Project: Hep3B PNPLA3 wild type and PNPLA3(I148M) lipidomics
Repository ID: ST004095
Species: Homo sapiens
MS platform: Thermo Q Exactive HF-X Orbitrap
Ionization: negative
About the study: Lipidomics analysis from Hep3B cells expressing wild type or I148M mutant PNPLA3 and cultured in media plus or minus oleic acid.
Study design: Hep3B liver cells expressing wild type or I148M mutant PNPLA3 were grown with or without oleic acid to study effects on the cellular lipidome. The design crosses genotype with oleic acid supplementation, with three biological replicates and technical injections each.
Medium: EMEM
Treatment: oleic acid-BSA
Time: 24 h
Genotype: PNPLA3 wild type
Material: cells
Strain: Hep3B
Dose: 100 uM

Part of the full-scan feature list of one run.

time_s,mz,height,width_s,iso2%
969,810.5285,4.7e4,24,-
970,776.6027,3.1e5,6,-
970,708.6150,2.4e5,5,-
970,662.6095,9.5e4,6,-
970,958.5768,7.1e4,5,-
970,808.6684,6.8e4,5,-
970,232.9307,6.1e4,37,-
970,1055.7324,5.9e4,13,-
970,650.5175,5.3e4,20,-
970,769.6232,4.2e4,5,-
971,890.5887,2.0e5,7,28
971,922.6615,1.6e5,6,-
971,1264.7758,8.7e4,5,-
971,844.6533,4.9e4,12,-
972,836.6289,6.3e4,17,-
972,1150.7836,5.4e4,5,-
972,839.6206,4.9e4,32,-
973,359.0709,4.5e4,39,-
973,1510.9359,3.9e4,7,-
974,684.6158,6.1e4,6,-
974,1274.7957,5.9e4,5,-
974,660.5939,4.6e4,6,-
975,764.6032,1.5e5,7,-
975,752.6030,1.1e5,6,-
975,763.6045,8.9e4,53,-
975,778.6393,6.9e4,16,-
975,242.9945,4.4e4,35,-
975,694.5964,4.1e4,10,-
975,840.5741,4.1e4,12,-
975,838.6337,4.0e4,12,-
975,760.6094,2.2e5,6,-
975,692.6200,2.1e5,6,-
976,696.6161,7.6e4,6,-
977,1307.8578,6.8e4,5,-
977,214.3939,5.2e4,9,-
977,941.6377,4.0e4,22,-
978,799.6652,1.1e5,13,-
978,847.6471,6.9e4,18,-
978,1063.6495,5.7e4,18,-
978,971.6563,5.1e4,15,51
979,927.6757,2.9e5,15,-
979,1061.6384,1.2e5,19,-
979,868.6894,1.2e5,5,-
979,1056.6255,4.3e4,15,-
980,995.6622,1.2e5,13,-
980,642.5599,8.7e4,9,49
980,640.5893,5.4e4,5,-
980,830.6742,5.3e4,5,-
980,1123.6083,4.5e4,17,53
980,874.6636,4.4e4,9,-
980,1197.6133,3.9e4,23,-
981,704.6209,3.3e5,6,13
981,772.6079,1.9e5,4,-
981,798.6590,1.5e5,13,-
981,606.5832,7.8e4,10,-
981,214.4245,5.3e4,4,-
981,857.5790,5.1e4,12,-
982,300.0965,1.2e5,36,-
982,912.6700,8.3e4,34,-
982,894.6205,6.3e4,11,-
982,218.8776,4.9e4,36,-
983,1034.7369,2.5e5,6,18
983,710.6287,6.0e4,4,-
983,1055.6213,5.9e4,14,-
983,1130.6296,4.9e4,16,-
983,275.0764,4.1e4,12,-
983,666.6048,8.5e4,6,-
983,734.5932,7.6e4,6,-
984,1051.8272,8.0e4,6,-
985,850.6333,1.3e5,6,-
985,812.6196,9.2e4,9,-
985,988.7317,3.9e4,7,-
986,983.8407,1.2e5,8,30
986,1221.8212,6.5e4,10,-
987,786.6020,4.5e4,7,-
987,249.0304,4.3e4,13,-
987,243.1602,4.0e4,33,-
988,1134.7874,2.0e5,5,36
988,499.4356,1.8e5,12,-
988,1316.7684,1.7e5,5,34
988,583.5306,1.2e5,11,-
988,1170.7661,1.1e5,5,52
988,528.4700,1.1e5,9,-
988,873.6989,1.0e5,20,-
988,294.1794,6.5e4,12,-
988,513.4515,6.4e4,9,-
988,1265.7588,6.2e4,5,-
988,667.5519,5.9e4,10,-
988,221.1544,5.8e4,10,-
988,939.6797,5.8e4,19,-
988,1264.7533,4.9e4,5,-
988,525.4898,4.0e4,13,-
989,693.5691,2.5e5,4,-
989,830.5945,1.7e5,49,-
989,556.5013,9.4e4,9,-
989,885.7068,8.7e4,15,-
989,250.9644,8.0e4,15,-
989,710.6510,7.2e4,12,-
989,514.8931,7.1e4,48,-
989,368.9615,6.9e4,15,-
989,1384.7551,6.7e4,6,40
989,248.8900,5.2e4,12,-
989,1310.7516,5.0e4,5,-
989,566.5601,4.6e4,8,-
989,1044.7569,4.6e4,8,-
989,1494.9420,4.5e4,4,-
989,541.4830,4.3e4,15,-
989,299.2593,4.3e4,6,-
990,737.5769,1.5e5,6,-
990,481.3325,1.3e5,11,-
990,248.9451,6.4e4,14,-
990,277.1447,4.5e4,11,-
990,683.5394,4.3e4,4,-
991,760.6084,3.3e5,5,-
991,646.6146,5.6e4,4,-
991,682.5944,4.5e4,6,-
992,910.6598,1.8e5,6,-
992,835.6826,7.6e4,14,-
992,796.6688,5.8e4,6,-
992,229.9055,4.8e4,15,-
992,249.0333,4.5e4,9,-
992,593.5883,4.3e4,45,-
993,874.7010,1.9e5,5,14
993,632.5989,1.5e5,5,-
993,668.5778,1.4e5,5,40
993,898.6998,7.2e4,6,-
993,792.5818,5.3e4,5,-
993,902.6664,4.5e4,13,-
993,695.5957,8.6e4,5,-
993,1291.8619,8.4e4,5,29
993,711.5598,7.5e4,7,-
994,520.9102,1.3e5,48,-
996,730.5769,1.7e5,6,-
996,708.6153,4.1e4,5,-
998,756.5916,3.4e5,7,-
998,824.6186,1.5e5,7,19
998,1095.8533,1.2e5,78,-
998,786.6017,9.2e4,9,-
999,719.5872,7.3e4,17,-
999,214.3886,5.2e4,9,-
1000,624.5931,1.6e5,6,-
1000,1191.7805,6.8e4,11,-
1000,766.5396,4.4e4,5,-
1001,625.5970,1.2e5,4,-
1001,848.6171,7.5e4,7,-
1001,271.2281,4.3e4,18,-
1001,803.5634,4.2e4,5,-
1001,257.1760,3.9e4,7,-
1002,778.6588,2.2e5,5,-
1002,666.6037,2.1e5,5,-
1002,728.6412,1.7e5,5,-
1002,241.9960,1.6e5,10,-
1002,796.6301,1.2e5,7,-
1002,567.5362,7.9e4,8,-
1002,498.1536,6.8e4,38,-
1002,727.6476,6.4e4,7,-
1002,648.4686,5.1e4,9,-
1002,718.6168,5.1e4,5,-
1002,302.8291,4.7e4,12,-
1003,1340.2427,2.3e5,4,39
1003,214.3920,2.0e5,5,-
1003,692.9547,1.8e5,7,-
1003,1330.2108,1.2e5,4,78
1003,697.9624,1.1e5,5,-
1003,687.3401,1.1e5,5,-
1003,339.1999,1.0e5,229,-
1003,496.4819,1.0e5,33,-
1003,654.6058,1.0e5,5,-
1003,722.5908,9.5e4,6,-
1003,236.1052,5.1e4,9,-
1003,792.5441,5.0e4,6,-
1004,582.8807,4.9e4,49,-
1004,981.6510,1.5e5,16,-
1004,1049.6384,9.7e4,14,-
1004,1086.7275,7.8e4,8,-
1004,244.9006,7.7e4,52,-
1004,242.9944,7.4e4,9,-
1005,785.6532,2.0e5,14,-
1005,649.5140,1.1e5,66,-
1005,975.6331,7.0e4,12,-
1006,836.6168,2.6e5,6,21
1006,1029.8705,1.1e5,14,-
1007,991.9023,1.1e5,7,-
1007,826.6778,1.1e5,5,-
1007,1059.8918,9.9e4,5,-
1007,940.6719,9.8e4,5,-
1007,1125.8483,8.2e4,5,-
1007,982.6548,8.1e4,15,-
1007,1001.8430,5.6e4,6,-
1007,720.5905,4.7e4,5,-
1007,297.0592,4.0e4,67,-
1008,781.6087,1.0e5,15,-
1008,723.5938,6.2e4,6,-
1008,650.5173,4.8e4,16,-
1009,758.6076,1.5e5,8,-
1009,1182.8103,6.7e4,6,-
1009,845.6022,6.0e4,27,-
1009,778.6391,5.8e4,18,-
1010,950.6918,1.1e5,5,-
1010,802.6166,4.5e4,11,-
